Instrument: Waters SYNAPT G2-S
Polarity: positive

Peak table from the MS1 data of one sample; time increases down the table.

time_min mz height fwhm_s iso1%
11.14 411.090 5.1e2 1 -
11.15 610.157 5.4e2 12 -
11.15 834.201 4.6e2 15 -
11.15 295.120 4.5e2 1 -
11.15 251.016 5.0e2 5 -
11.16 832.200 7.1e2 13 -
11.19 300.230 7.9e2 14 -
11.19 342.756 4.4e2 6 -
11.19 130.132 3.9e2 6 -
11.19 279.127 6.7e2 12 -
11.19 410.266 3.8e2 6 -
11.25 341.211 6.7e2 4 -
11.25 486.487 5.3e2 2 41
11.25 238.104 3.9e2 8 -
11.25 251.017 7.3e2 4 -
11.25 686.175 5.8e2 4 -
11.25 178.055 4.0e2 2 -
11.25 322.168 3.8e2 2 -
11.26 455.100 5.9e2 5 26
11.26 417.050 4.3e2 2 -
11.26 305.294 4.6e2 20 -
11.26 471.072 4.4e2 4 -
11.26 364.175 3.8e2 3 -
11.26 269.108 7.4e2 17 -
11.26 163.038 5.4e2 8 -
11.27 367.224 6.2e2 6 -
11.27 176.070 4.8e2 22 -
11.27 385.793 4.6e2 9 -
11.27 194.972 4.6e2 13 -
11.27 447.115 4.5e2 3 -
11.27 300.732 4.5e2 2 -
11.27 760.176 4.3e2 2 -
11.28 427.291 6.0e2 3 -
11.28 312.231 4.1e2 2 -
11.28 384.249 8.6e2 10 -
11.28 265.042 7.3e2 4 -
11.28 158.993 3.8e2 2 -
11.28 361.355 3.7e2 4 -
11.29 343.272 5.5e2 9 -
11.29 409.049 5.3e2 4 -
11.29 386.308 4.9e2 2 -
11.29 445.077 4.6e2 3 -
11.29 313.027 4.1e2 9 -
11.29 284.321 3.7e2 3 -
11.29 133.029 8.2e2 6 -
11.29 376.950 4.2e2 2 -
11.29 219.008 4.7e2 10 -
11.29 334.326 4.3e2 11 -
11.29 107.014 4.1e2 2 -
11.30 427.289 7.9e2 21 -
11.30 238.018 4.8e2 2 -
11.30 407.313 4.3e2 3 -
11.30 203.206 3.9e2 2 -
11.30 163.040 3.6e2 9 -
11.31 458.455 5.3e2 6 -
11.31 337.084 8.6e2 7 -
11.31 760.186 7.5e2 15 -
11.31 255.027 4.8e2 6 -
11.31 463.086 3.8e2 8 -
11.31 136.009 6.4e2 6 -
11.31 101.004 4.7e2 2 -
11.31 429.105 4.5e2 5 -
11.31 192.069 4.2e2 1 -
11.31 161.058 3.9e2 5 -
11.32 833.203 5.4e2 4 -
11.32 322.169 4.1e2 8 -
11.32 321.750 6.8e2 6 -
11.33 336.994 7.3e2 2 -
11.33 87.091 4.6e2 2 -
11.33 514.510 4.2e2 9 -
11.33 364.274 3.8e2 8 -
11.33 161.049 5.6e2 2 -
11.33 233.078 5.3e2 2 -
11.35 361.081 7.6e2 10 -
11.35 410.263 4.6e2 1 -
11.35 411.097 8.6e2 1 -
11.35 364.788 6.0e2 2 -
11.35 136.010 5.5e2 1 -
11.35 173.059 5.0e2 7 -
11.35 322.251 4.2e2 4 -
11.35 62.991 3.8e2 3 -
11.35 445.070 4.3e2 6 -
11.35 342.754 4.1e2 2 -
11.35 364.177 4.0e2 8 -
11.35 347.170 3.9e2 5 -
11.35 124.022 3.9e2 2 -
11.36 760.192 5.6e2 2 -
11.36 686.171 5.5e2 9 -
11.36 279.128 6.4e2 6 -
11.36 281.145 3.8e2 6 -
11.37 87.093 3.8e2 4 -
11.37 240.262 3.7e2 2 -
11.38 345.075 4.3e2 4 -
11.38 515.516 4.0e2 4 -
11.38 297.138 7.9e2 8 -
11.38 295.122 5.4e2 5 -
11.38 321.235 5.0e2 4 -
11.38 219.009 4.6e2 4 -
11.38 386.309 4.5e2 6 -
11.39 281.143 6.6e2 24 -
11.44 834.196 4.6e2 6 -
11.44 833.202 4.1e2 10 -
11.44 455.100 4.0e2 16 -
11.46 298.171 5.8e2 3 -
11.46 759.180 4.3e2 5 -
11.46 136.010 5.2e2 6 -
11.46 429.351 3.8e2 2 -
11.47 265.042 5.7e2 3 -
11.47 486.484 4.1e2 6 -
11.47 251.065 3.7e2 2 -
11.48 255.132 5.8e2 2 -
11.48 343.273 4.2e2 2 -
11.48 147.044 5.1e2 2 -
11.49 761.186 4.0e2 1 -
11.49 240.260 3.7e2 6 -
11.50 758.192 7.3e2 3 -
11.50 251.018 5.8e2 2 -
11.50 376.949 4.4e2 7 -
11.50 409.051 3.9e2 3 -
11.50 321.751 8.1e2 3 -
11.50 219.007 3.7e2 5 -
11.51 132.013 4.7e2 1 -
11.51 278.708 4.2e2 3 -
11.52 278.713 5.8e2 4 -
11.52 386.314 4.2e2 2 -
11.52 257.191 5.8e2 2 25
11.52 322.252 4.2e2 1 -
11.52 239.014 3.7e2 3 -
11.53 238.019 5.4e2 4 -
11.53 163.039 3.8e2 7 -
11.54 158.993 5.2e2 2 -
11.54 251.016 4.5e2 4 -
11.55 455.102 3.8e2 3 -
11.55 237.049 4.7e2 4 -
11.56 470.330 4.7e2 5 -
11.58 300.231 6.5e2 3 -
11.58 132.015 4.1e2 3 -
11.59 322.253 4.1e2 4 -
11.61 136.009 6.2e2 3 -
11.61 101.004 4.7e2 4 -
11.61 337.081 4.5e2 5 -
11.61 280.113 4.3e2 3 -
11.61 386.308 4.3e2 6 53
11.61 278.707 4.5e2 3 -
11.61 427.065 4.0e2 3 -
11.64 447.114 4.3e2 7 -
11.64 343.270 7.3e2 4 -
11.64 321.233 4.1e2 8 45
11.64 161.050 4.4e2 10 -
11.64 611.158 4.0e2 7 -
11.65 367.224 6.1e2 7 -
11.65 334.327 5.1e2 2 -
11.65 455.101 4.3e2 4 -
11.65 276.278 4.1e2 6 -
11.66 137.006 3.9e2 11 -
11.69 295.121 4.2e2 6 -
11.69 455.098 4.0e2 3 -
11.69 411.091 5.8e2 3 -
11.69 238.019 5.2e2 6 -
11.69 230.099 4.7e2 5 -
11.70 104.999 7.1e2 9 -
11.71 237.053 6.1e2 9 -
11.71 251.016 4.1e2 5 -
11.71 417.052 5.3e2 3 -
11.71 237.050 5.1e2 4 -
11.72 322.251 3.8e2 6 -
11.72 384.249 7.0e2 8 27
11.73 262.055 6.4e2 13 -
11.73 278.710 5.7e2 5 -
11.74 178.054 5.3e2 2 -
11.74 250.071 3.7e2 5 -
11.75 906.221 4.5e2 6 -
11.75 150.026 3.8e2 1 -
11.75 321.750 6.6e2 11 -
11.75 686.171 6.6e2 1 -
11.75 760.183 5.8e2 13 -
11.76 300.231 7.1e2 11 -
11.76 342.754 6.0e2 4 -
11.76 513.369 4.4e2 2 -
11.76 427.061 5.3e2 9 -
11.76 428.834 5.0e2 2 -
11.76 163.038 4.6e2 10 -
11.76 832.207 4.4e2 4 -
11.76 907.218 3.7e2 4 -
11.78 132.015 4.6e2 4 -
11.78 240.262 4.4e2 3 -
11.78 279.211 3.8e2 4 -
11.79 81.070 5.7e2 13 -
11.79 173.059 5.6e2 3 -
11.79 760.190 3.9e2 3 -
11.80 233.239 4.4e2 1 -
11.80 137.004 3.9e2 1 -
11.80 364.788 7.0e2 1 -
11.80 219.007 5.5e2 2 -
11.81 833.202 4.9e2 4 -
11.81 163.039 4.3e2 2 -
11.81 257.192 4.2e2 2 -
11.81 299.714 3.9e2 2 -
11.81 471.072 3.8e2 1 -
11.81 832.200 5.5e2 22 -
11.81 458.453 4.5e2 10 -
11.81 136.011 4.3e2 5 -
11.81 364.793 3.9e2 1 -
11.82 685.163 4.6e2 2 -
11.82 367.224 5.6e2 8 -
11.82 447.114 5.2e2 4 -
11.82 470.329 4.3e2 8 -
11.82 364.177 4.2e2 8 -
11.83 255.027 3.8e2 15 -
11.83 610.157 6.7e2 3 -
11.83 760.188 6.2e2 4 -
11.83 364.274 5.5e2 6 31
11.83 342.756 5.4e2 4 -
11.83 455.101 4.4e2 9 -
11.84 147.045 4.6e2 6 -
11.84 350.102 4.0e2 6 -
11.84 386.311 3.7e2 7 -
11.88 79.984 3.7e2 5 -
11.89 685.166 6.7e2 3 -
11.89 321.753 6.1e2 3 -
11.89 101.004 4.4e2 5 -
11.89 313.026 3.8e2 6 -
11.92 385.794 3.9e2 8 -
11.93 334.327 4.4e2 8 -
11.93 297.138 8.4e2 35 22
11.93 178.055 5.8e2 1 -
11.93 427.065 4.7e2 6 -
11.93 832.206 4.3e2 4 -
11.93 250.070 4.0e2 4 -
11.94 427.058 4.5e2 3 -
11.94 305.295 3.8e2 5 -
11.95 262.052 5.1e2 3 -
11.95 686.175 4.1e2 2 -
11.96 364.274 5.3e2 3 -
11.97 176.069 4.5e2 10 -
11.97 514.513 5.0e2 10 -
11.97 233.076 3.9e2 10 -
11.98 230.098 5.9e2 2 -
11.98 295.122 5.0e2 5 -
11.98 384.250 6.7e2 10 -
11.98 237.055 6.3e2 2 -
11.98 760.180 6.2e2 1 -
11.98 142.035 3.9e2 1 -
11.98 324.184 7.4e2 7 -
11.98 832.204 6.2e2 2 -
11.99 132.014 4.4e2 3 -
11.99 118.000 5.0e2 3 -
11.99 161.047 4.8e2 3 -
11.99 136.012 4.0e2 2 -
11.99 386.310 4.0e2 10 -
12.00 337.085 8.4e2 19 -
12.00 305.291 4.4e2 1 -
12.00 279.127 7.3e2 2 -
12.00 262.054 6.1e2 15 -
12.01 233.078 3.8e2 2 -
12.01 281.146 4.6e2 2 -
12.01 427.058 4.2e2 2 -
12.02 685.172 7.5e2 6 -
12.03 345.075 4.0e2 3 -
12.03 192.070 3.7e2 2 -
12.03 536.142 3.7e2 7 55
12.03 364.787 4.3e2 4 -
12.03 611.156 3.9e2 5 -
12.04 384.245 3.8e2 4 -
12.04 107.014 3.8e2 6 -
12.09 62.990 4.0e2 5 -
12.11 684.174 8.0e2 4 -
12.12 834.202 4.9e2 7 41
12.12 322.250 3.8e2 1 -
12.12 407.313 4.3e2 6 -
12.12 137.005 4.2e2 7 -
12.13 238.019 5.7e2 2 -
12.13 212.086 5.1e2 7 -
12.13 832.203 4.5e2 2 55
12.14 336.993 7.6e2 7 -
12.14 342.755 5.9e2 3 -
12.14 194.972 4.3e2 22 -
12.14 486.483 3.7e2 11 -
12.15 367.224 5.0e2 9 -
12.15 514.514 4.0e2 6 -
12.15 278.710 3.9e2 2 -
12.15 107.015 4.8e2 4 -
12.16 334.326 4.8e2 6 -
12.16 233.077 4.3e2 3 -
12.16 278.712 5.7e2 5 -
12.16 361.352 4.8e2 6 -
12.17 300.230 5.5e2 4 -
12.17 364.790 5.3e2 11 -
12.17 361.356 3.8e2 2 -
12.17 230.098 6.7e2 6 -
12.18 278.708 4.2e2 2 -
12.19 354.156 7.6e2 3 -
12.19 411.092 4.5e2 2 -
12.19 132.013 3.9e2 6 -
12.19 610.151 3.8e2 3 -
12.19 81.070 6.8e2 4 -
12.19 367.225 4.4e2 1 -
12.20 347.169 3.7e2 14 -
12.20 761.180 4.4e2 4 -
12.20 321.750 5.0e2 8 -
12.22 251.017 4.9e2 3 -
12.23 178.055 5.1e2 8 -
12.23 385.793 4.8e2 2 -
12.23 173.059 4.1e2 16 -
12.23 470.330 4.1e2 7 -
12.24 343.268 5.0e2 2 49
12.24 79.054 4.2e2 7 -
12.25 237.052 4.5e2 5 -
12.25 760.184 6.0e2 17 -
12.25 427.060 5.3e2 5 -
12.25 417.050 5.0e2 9 -
12.25 134.025 4.1e2 5 -
12.26 458.455 4.9e2 6 -
12.26 685.178 4.6e2 5 -
12.26 279.128 6.0e2 6 -
12.31 136.009 6.1e2 9 -
12.32 219.008 4.9e2 3 -
12.32 759.178 4.4e2 3 -
12.32 833.197 3.7e2 6 -
12.33 341.205 4.2e2 2 -
12.33 255.025 4.0e2 1 -
12.33 407.312 3.9e2 2 -
12.34 685.172 8.3e2 12 -
12.34 832.213 3.9e2 2 -
12.34 611.156 4.1e2 5 -
12.35 236.060 4.5e2 3 -
12.36 610.157 7.8e2 19 -
12.36 760.182 4.6e2 3 -
12.37 686.171 5.5e2 3 -
12.38 514.510 4.0e2 1 -
12.39 759.188 7.1e2 18 53
12.40 686.164 5.1e2 1 -
12.40 834.202 3.7e2 2 -
12.40 230.099 6.9e2 2 -
12.40 411.095 4.6e2 2 -
12.41 147.044 4.4e2 3 -
12.42 758.193 5.4e2 2 -
12.42 384.249 4.7e2 14 -
12.43 255.130 6.4e2 3 -
12.43 132.015 5.8e2 2 -
12.44 300.232 4.8e2 7 -
12.46 684.181 4.5e2 1 -
12.47 427.288 5.0e2 3 -
12.47 161.047 4.6e2 2 -
12.48 760.182 5.8e2 2 41
12.48 685.171 6.8e2 11 -
12.49 442.159 4.8e2 2 -
12.49 133.030 6.7e2 5 -
12.49 407.315 4.3e2 2 -
12.50 192.070 3.9e2 1 -
12.51 361.352 4.5e2 6 -
12.51 832.202 4.4e2 11 -
12.51 364.175 3.7e2 4 -
12.51 458.454 3.7e2 12 -
12.54 133.029 6.9e2 7 -
12.54 686.165 3.8e2 4 -
12.58 685.177 4.7e2 3 -
12.59 334.327 3.9e2 13 -
12.59 337.088 5.8e2 2 -
12.62 173.058 4.4e2 2 -
12.63 147.044 5.9e2 2 -
12.63 427.291 4.2e2 8 -
12.64 361.081 5.8e2 4 36
12.64 832.201 4.2e2 7 -
12.64 161.048 5.5e2 4 -
12.64 321.236 3.7e2 1 -
12.65 759.179 3.9e2 1 -
12.65 178.055 3.9e2 7 -
12.65 163.039 3.7e2 2 -
12.66 686.172 4.8e2 2 -
12.67 279.129 3.9e2 1 -
12.68 684.177 7.1e2 1 -
12.68 337.089 4.2e2 2 -
12.69 376.950 3.7e2 8 -
12.70 364.176 3.9e2 2 -
12.70 350.102 4.0e2 1 -
12.70 161.049 3.7e2 2 -
12.72 427.288 5.4e2 9 -
12.72 470.329 4.3e2 12 -
12.72 417.051 4.0e2 4 -
12.73 255.130 6.3e2 11 -
12.73 684.175 6.5e2 3 -
12.73 759.194 4.8e2 4 -
12.73 514.513 4.5e2 4 -
12.76 236.054 4.5e2 10 -
12.76 832.195 3.9e2 2 -
12.78 364.274 4.2e2 4 -
12.79 686.174 4.9e2 3 -
12.79 342.755 4.7e2 6 -
12.81 176.069 3.9e2 16 -
12.81 205.080 3.9e2 2 -
12.82 686.168 5.0e2 8 -
12.82 300.230 4.2e2 2 -
12.82 367.222 4.9e2 1 36
12.82 255.027 3.9e2 6 -
12.82 611.156 3.8e2 3 -
12.82 62.990 3.9e2 3 -
12.83 384.249 5.7e2 6 -
12.83 238.018 4.9e2 9 -
12.83 458.454 3.9e2 2 -
